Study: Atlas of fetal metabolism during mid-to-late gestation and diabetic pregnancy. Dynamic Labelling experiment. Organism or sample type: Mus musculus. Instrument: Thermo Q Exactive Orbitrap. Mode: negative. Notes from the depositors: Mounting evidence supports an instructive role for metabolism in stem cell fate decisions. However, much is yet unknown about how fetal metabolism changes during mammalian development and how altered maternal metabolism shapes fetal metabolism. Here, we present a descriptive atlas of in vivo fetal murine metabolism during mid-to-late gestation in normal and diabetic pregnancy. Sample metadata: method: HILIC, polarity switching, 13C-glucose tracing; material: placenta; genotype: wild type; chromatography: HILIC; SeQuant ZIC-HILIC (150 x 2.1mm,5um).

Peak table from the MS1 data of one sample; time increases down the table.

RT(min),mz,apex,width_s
7.55,188.103,1.4e5,16
7.55,145.097,1.2e5,13
7.55,396.113,1.1e5,23
7.55,376.005,9.5e4,20
7.55,207.035,9.4e4,13
7.55,273.007,9.2e4,16
7.55,272.108,7.4e4,9
7.55,173.044,6.6e4,48
7.55,275.023,5.1e4,9
7.55,202.071,3.8e4,16
7.55,404.013,2.3e4,16
7.60,321.129,2.4e5,19
7.60,382.121,2.0e5,13
7.60,368.037,2.0e5,13
7.60,341.108,1.9e5,16
7.60,333.058,1.4e5,25
7.60,259.057,9.4e4,16
7.60,787.115,9.1e4,13
7.60,454.110,7.5e4,20
7.60,153.027,6.7e4,13
7.60,256.059,6.1e4,13
7.60,873.188,4.9e4,13
7.60,395.012,4.2e4,13
7.60,398.098,2.2e4,16
7.65,633.121,3.1e5,13
7.65,449.107,2.7e5,22
7.65,671.154,2.2e5,13
7.65,562.034,1.5e5,13
7.65,73.568,1.4e5,13
7.65,684.083,1.4e5,13
7.65,293.098,1.3e5,19
7.65,971.149,1.2e5,16
7.65,433.056,1.0e5,28
7.65,302.036,7.0e4,35
7.65,418.091,5.6e4,13
7.65,542.113,4.2e4,13
7.65,173.055,3.4e4,13
7.65,251.051,2.4e4,13
7.65,141.091,2.4e4,20
7.71,79.955,2.7e5,13
7.71,528.136,9.9e4,13
7.71,226.032,7.8e4,19
7.71,987.201,7.4e4,13
7.71,424.018,6.7e4,16
7.71,324.113,6.3e4,25
7.71,282.065,4.6e4,31
7.71,125.899,3.7e4,35
7.71,138.055,3.4e4,48
7.71,144.110,2.2e4,73
7.76,619.146,2.8e5,19
7.76,516.119,2.4e5,19
7.76,860.193,2.2e5,16
7.76,186.040,1.9e5,22
7.76,306.083,1.9e5,22
7.76,187.999,1.8e5,19
7.76,616.177,1.7e5,16
7.76,121.039,1.7e5,19
7.76,264.108,1.3e5,19
7.76,346.074,1.2e5,19
7.76,882.175,1.2e5,16
7.76,166.009,1.2e5,19
7.76,314.062,1.1e5,19
7.76,218.010,1.1e5,19
7.76,576.137,9.7e4,16
7.76,920.209,8.4e4,12
7.76,618.149,8.2e4,16
7.76,464.107,7.6e4,16
7.76,585.166,7.1e4,12
7.76,534.130,7.1e4,16
7.76,715.134,6.8e4,13
7.76,268.013,6.4e4,28
7.76,302.054,6.3e4,16
7.76,578.144,6.2e4,16
7.76,888.195,5.9e4,12
7.76,166.023,5.6e4,16
7.76,657.179,5.5e4,13
7.76,137.985,4.9e4,19
7.76,257.077,4.6e4,16
7.76,270.002,3.9e4,13
7.76,411.073,3.7e4,19
7.76,910.177,3.2e4,12
7.76,462.091,3.1e4,13
7.76,84.008,2.3e4,19
7.76,178.016,2.3e4,12
7.76,81.023,2.3e4,13
7.76,822.247,2.3e4,13
7.76,180.032,2.3e4,38
7.81,593.149,2.7e5,16
7.81,633.142,2.4e5,19
7.81,601.128,2.4e5,19
7.81,286.073,2.0e5,19
7.81,412.031,1.7e5,16
7.81,471.104,1.5e5,12
7.81,217.082,1.4e5,19
7.81,286.038,9.8e4,19
7.81,145.049,9.8e4,25
7.81,625.165,6.0e4,16
7.81,683.181,5.5e4,13
7.81,904.157,5.2e4,12
7.81,292.066,4.5e4,22
7.81,512.141,4.4e4,12
7.81,942.191,4.3e4,12
7.81,286.033,4.3e4,19
7.81,396.053,4.1e4,19
7.81,313.003,4.1e4,86
7.81,190.005,3.7e4,13
7.81,199.999,3.0e4,13
7.81,607.149,2.9e4,12
7.81,474.108,2.7e4,19
7.81,793.111,2.7e4,12
7.81,127.039,2.2e4,48
7.86,390.033,2.1e5,22
7.86,144.065,2.0e5,16
7.86,497.147,1.4e5,25
7.86,71.515,9.3e4,19
7.86,428.066,9.2e4,19
7.86,99.044,8.9e4,19
7.86,167.016,7.4e4,19
7.86,506.043,6.9e4,16
7.86,639.162,5.5e4,12
7.86,389.036,4.9e4,19
7.86,784.214,4.5e4,12
7.86,538.001,4.4e4,16
7.86,105.018,4.3e4,41
7.86,312.055,4.2e4,19
7.86,217.033,3.5e4,32
7.86,806.197,2.9e4,12
7.86,136.032,2.4e4,35
7.86,329.123,2.3e4,44
7.91,523.096,2.8e5,12
7.91,468.010,2.6e5,19
7.91,146.038,2.1e5,12
7.91,539.148,1.8e5,12
7.91,477.076,1.5e5,12
7.91,170.045,1.5e5,19
7.91,364.036,1.5e5,19
7.91,628.174,1.3e5,12
7.91,272.883,1.2e5,12
7.91,170.019,1.0e5,19
7.91,493.127,1.0e5,12
7.91,335.074,1.0e5,15
7.91,242.996,8.9e4,15
7.91,183.970,8.9e4,12
7.91,236.030,8.3e4,15
7.91,195.905,7.8e4,12
7.91,245.970,6.7e4,12
7.91,99.924,6.6e4,19
7.91,467.013,5.3e4,16
7.91,293.042,5.2e4,16
7.91,119.034,4.9e4,73
7.91,100.039,4.4e4,31
7.91,297.039,4.0e4,15
7.91,253.049,3.7e4,25
7.91,105.935,3.7e4,31
7.91,126.055,3.2e4,51
7.91,97.028,1.9e4,41
7.91,172.991,1.8e4,41
7.97,243.061,2.7e5,16
7.97,204.050,2.0e5,19
7.97,441.098,1.6e5,12
7.97,147.042,1.5e5,16
7.97,418.101,1.1e5,19
7.97,405.065,9.2e4,12
7.97,152.001,8.4e4,19
7.97,216.087,8.4e4,19
7.97,425.135,8.2e4,12
7.97,469.088,8.1e4,16
7.97,184.001,7.8e4,16
7.97,146.036,6.0e4,12
7.97,116.045,5.0e4,12
7.97,303.032,4.3e4,15
7.97,278.051,3.3e4,16
7.97,205.071,3.0e4,13
7.97,421.156,2.6e4,12
7.97,311.168,2.5e4,22
7.97,173.081,1.9e4,54
8.02,337.062,3.1e5,13
8.02,488.161,3.1e5,16
8.02,322.072,2.1e5,12
8.02,244.959,2.1e5,9
8.02,281.984,1.7e5,13
8.02,326.906,1.5e5,13
8.02,291.083,1.5e5,19
8.02,323.109,1.3e5,22
8.02,359.044,1.2e5,13
8.02,357.133,1.1e5,16
8.02,248.077,1.1e5,13
8.02,200.055,1.0e5,16
8.02,208.019,8.5e4,16
8.02,372.969,7.4e4,16
8.02,331.054,6.8e4,13
8.02,210.909,6.4e4,13
8.02,250.019,6.3e4,13
8.02,178.883,4.9e4,13
8.02,550.144,4.5e4,13
8.02,142.997,3.0e4,16
8.02,272.088,2.7e4,31
8.02,229.071,2.3e4,67
8.02,82.028,2.1e4,45
8.07,304.114,1.5e5,12
